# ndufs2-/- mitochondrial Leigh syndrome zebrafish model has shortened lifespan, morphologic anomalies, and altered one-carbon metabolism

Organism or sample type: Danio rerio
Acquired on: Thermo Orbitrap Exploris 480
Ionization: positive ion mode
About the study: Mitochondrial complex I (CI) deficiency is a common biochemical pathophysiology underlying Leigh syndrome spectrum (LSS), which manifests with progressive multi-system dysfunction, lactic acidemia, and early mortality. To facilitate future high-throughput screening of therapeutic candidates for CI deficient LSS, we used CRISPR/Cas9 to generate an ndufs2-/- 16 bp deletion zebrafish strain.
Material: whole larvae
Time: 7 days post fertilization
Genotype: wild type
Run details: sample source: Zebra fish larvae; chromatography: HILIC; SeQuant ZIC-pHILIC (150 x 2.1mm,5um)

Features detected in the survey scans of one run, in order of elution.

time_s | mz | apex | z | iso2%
81 | 371.327 | 3.5e5 | - | -
81 | 398.327 | 3.2e5 | - | -
81 | 735.602 | 3.0e5 | - | -
81 | 1018.693 | 2.8e5 | - | -
81 | 439.354 | 2.2e5 | - | -
83 | 274.177 | 6.9e5 | - | -
83 | 524.355 | 5.3e5 | - | -
83 | 576.367 | 5.2e5 | - | -
83 | 1033.721 | 5.1e5 | - | -
83 | 230.248 | 4.9e5 | - | -
83 | 554.325 | 4.1e5 | - | -
83 | 596.372 | 3.4e5 | - | -
83 | 196.097 | 3.2e5 | - | -
83 | 433.307 | 2.8e5 | - | -
84 | 496.331 | 1.4e6 | - | -
84 | 261.131 | 1.1e6 | - | -
84 | 277.105 | 8.9e5 | - | -
84 | 415.354 | 6.8e5 | - | -
84 | 562.351 | 6.4e5 | - | -
84 | 482.311 | 5.9e5 | - | -
84 | 171.132 | 2.2e5 | - | -
85 | 521.344 | 1.6e6 | - | -
85 | 554.394 | 1.1e6 | 1 | -
85 | 544.340 | 1.1e6 | - | -
85 | 358.271 | 1.1e6 | - | -
85 | 526.361 | 8.5e5 | - | -
85 | 570.347 | 8.0e5 | - | -
85 | 556.371 | 7.5e5 | - | -
85 | 274.275 | 7.2e5 | - | -
85 | 514.323 | 7.1e5 | - | -
85 | 426.271 | 7.1e5 | - | -
85 | 470.297 | 6.7e5 | - | -
85 | 544.333 | 6.7e5 | - | -
85 | 500.307 | 6.1e5 | - | -
85 | 527.381 | 6.1e5 | - | -
85 | 492.346 | 5.1e5 | - | -
85 | 536.372 | 4.5e5 | - | -
85 | 479.332 | 4.0e5 | - | -
85 | 554.410 | 3.9e5 | - | -
85 | 588.360 | 3.4e5 | - | -
85 | 496.363 | 3.4e5 | - | -
85 | 975.679 | 3.0e5 | - | -
85 | 133.086 | 2.9e5 | - | -
87 | 217.105 | 1.2e6 | - | -
87 | 212.150 | 9.9e5 | - | -
87 | 506.325 | 9.8e5 | 1 | -
87 | 376.227 | 8.5e5 | - | -
87 | 508.377 | 6.8e5 | 1 | -
87 | 172.097 | 5.7e5 | - | -
87 | 506.360 | 5.0e5 | - | -
87 | 233.079 | 3.9e5 | - | -
87 | 374.239 | 3.5e5 | - | -
88 | 580.362 | 9.5e5 | - | -
88 | 707.429 | 3.2e5 | - | -
90 | 198.053 | 1.3e6 | - | -
90 | 524.358 | 9.7e5 | - | -
90 | 156.139 | 6.8e5 | - | -
90 | 193.157 | 4.4e5 | - | -
90 | 429.308 | 3.8e5 | - | -
91 | 482.334 | 1.2e6 | - | -
91 | 482.313 | 1.1e6 | - | -
91 | 497.355 | 8.1e5 | - | -
91 | 1056.679 | 7.8e5 | 1 | -
91 | 985.666 | 7.0e5 | - | -
91 | 543.328 | 5.8e5 | - | -
91 | 378.239 | 5.2e5 | - | -
91 | 496.376 | 4.9e5 | - | -
91 | 578.301 | 4.8e5 | - | -
91 | 633.361 | 4.0e5 | - | -
91 | 214.142 | 4.0e5 | - | -
91 | 555.297 | 3.3e5 | - | -
93 | 813.686 | 1.5e6 | - | -
93 | 552.348 | 1.2e6 | - | -
93 | 934.676 | 1.1e6 | 1 | -
93 | 947.648 | 1.0e6 | 1 | -
93 | 567.351 | 9.4e5 | - | -
93 | 510.392 | 9.3e5 | 1 | -
93 | 970.607 | 9.0e5 | 1 | -
93 | 979.665 | 8.6e5 | - | -
93 | 641.388 | 7.9e5 | - | -
93 | 714.452 | 7.7e5 | - | -
93 | 497.294 | 7.6e5 | - | -
93 | 475.340 | 6.9e5 | - | -
93 | 645.419 | 6.8e5 | - | -
93 | 1007.612 | 5.8e5 | 1 | -
93 | 650.440 | 5.5e5 | - | -
93 | 535.300 | 4.8e5 | - | -
93 | 453.358 | 4.7e5 | - | -
93 | 638.404 | 4.3e5 | - | -
93 | 1021.627 | 3.1e5 | - | -
93 | 999.641 | 2.7e5 | - | -
94 | 528.309 | 1.3e6 | 1 | -
94 | 666.435 | 1.2e6 | 1 | -
94 | 524.362 | 1.1e6 | - | -
94 | 213.160 | 1.0e6 | - | -
94 | 524.385 | 9.7e5 | - | -
94 | 300.290 | 9.7e5 | - | -
94 | 512.372 | 9.5e5 | - | -
94 | 454.267 | 8.8e5 | - | -
94 | 933.632 | 7.3e5 | 1 | -
94 | 356.280 | 6.6e5 | - | -
94 | 673.425 | 6.2e5 | - | -
94 | 961.627 | 6.0e5 | - | -
94 | 988.609 | 5.7e5 | - | -
94 | 485.333 | 5.5e5 | - | -
94 | 124.086 | 5.5e5 | - | -
94 | 381.316 | 5.5e5 | - | -
94 | 1065.623 | 5.2e5 | - | -
94 | 512.346 | 5.0e5 | - | -
94 | 594.377 | 4.6e5 | - | -
94 | 469.349 | 4.2e5 | - | -
94 | 445.303 | 3.6e5 | - | -
94 | 466.294 | 3.2e5 | - | -
95 | 330.239 | 1.7e6 | - | -
95 | 343.296 | 1.5e6 | - | -
95 | 134.081 | 1.4e6 | - | -
95 | 104.071 | 1.4e6 | - | -
95 | 415.292 | 1.3e6 | - | -
95 | 789.452 | 1.3e6 | - | -
95 | 362.211 | 1.2e6 | - | -
95 | 240.233 | 1.2e6 | - | -
95 | 516.340 | 1.1e6 | - | -
95 | 566.310 | 1.1e6 | - | -
95 | 260.161 | 9.5e5 | - | -
95 | 476.276 | 9.2e5 | - | -
95 | 270.316 | 8.3e5 | - | -
95 | 178.123 | 8.0e5 | - | -
95 | 175.153 | 7.1e5 | - | -
95 | 462.299 | 6.3e5 | - | -
95 | 219.134 | 5.7e5 | - | -
95 | 427.292 | 5.6e5 | - | -
95 | 424.283 | 5.5e5 | - | -
95 | 212.103 | 5.0e5 | - | -
95 | 643.414 | 4.6e5 | - | -
95 | 554.310 | 4.5e5 | - | -
95 | 906.645 | 4.4e5 | 1 | -
95 | 491.314 | 3.9e5 | - | -
95 | 562.344 | 3.4e5 | - | -
95 | 921.596 | 3.3e5 | - | -
95 | 581.365 | 2.9e5 | - | -
95 | 450.299 | 2.8e5 | - | -
97 | 463.259 | 1.5e6 | - | -
97 | 401.277 | 1.4e6 | - | -
97 | 350.208 | 1.3e6 | - | -
97 | 310.311 | 1.3e6 | 1 | -
97 | 314.233 | 1.3e6 | - | -
97 | 227.176 | 1.2e6 | - | -
97 | 312.218 | 1.2e6 | - | -
97 | 496.231 | 1.1e6 | - | -
97 | 387.261 | 1.1e6 | - | -
97 | 552.294 | 1.1e6 | - | -
97 | 624.388 | 1.1e6 | - | -
97 | 713.456 | 1.0e6 | - | -
97 | 199.181 | 1.0e6 | - | -
97 | 226.181 | 9.8e5 | - | -
97 | 472.314 | 9.3e5 | - | -
97 | 610.372 | 8.9e5 | - | -
97 | 891.585 | 8.5e5 | 1 | -
97 | 86.097 | 7.4e5 | - | -
97 | 342.239 | 6.7e5 | - | -
97 | 284.332 | 6.2e5 | - | -
97 | 460.279 | 6.2e5 | - | -
97 | 502.294 | 5.8e5 | - | -
97 | 341.183 | 5.2e5 | - | -
97 | 524.263 | 5.2e5 | - | -
97 | 374.291 | 4.9e5 | - | -
97 | 542.356 | 4.7e5 | - | -
97 | 510.247 | 4.6e5 | - | -
97 | 568.326 | 4.4e5 | - | -
97 | 979.580 | 3.5e5 | - | -
98 | 336.192 | 1.3e6 | - | -
98 | 366.203 | 1.3e6 | - | -
98 | 124.087 | 1.2e6 | - | -
98 | 190.144 | 1.2e6 | - | -
98 | 373.245 | 1.0e6 | - | -
98 | 446.260 | 1.0e6 | - | -
98 | 318.182 | 9.9e5 | - | -
98 | 300.217 | 9.2e5 | - | -
98 | 288.217 | 9.2e5 | - | -
98 | 440.242 | 8.0e5 | - | -
98 | 530.329 | 6.9e5 | - | -
98 | 734.457 | 6.8e5 | - | -
98 | 229.155 | 6.7e5 | - | -
98 | 327.290 | 6.4e5 | - | -
98 | 752.413 | 6.1e5 | - | -
98 | 440.278 | 6.1e5 | - | -
98 | 452.278 | 5.7e5 | - | -
98 | 457.266 | 5.5e5 | - | -
98 | 586.357 | 4.3e5 | - | -
98 | 582.341 | 3.9e5 | - | -
98 | 369.337 | 3.3e5 | - | -
100 | 1058.623 | 1.4e6 | - | -
100 | 482.289 | 1.4e6 | 1 | -
100 | 123.055 | 1.2e6 | - | -
100 | 540.330 | 1.1e6 | 1 | -
100 | 435.348 | 9.6e5 | - | -
100 | 462.268 | 9.5e5 | 1 | -
100 | 286.202 | 8.5e5 | - | -
100 | 524.299 | 8.1e5 | - | -
100 | 512.299 | 7.9e5 | 1 | -
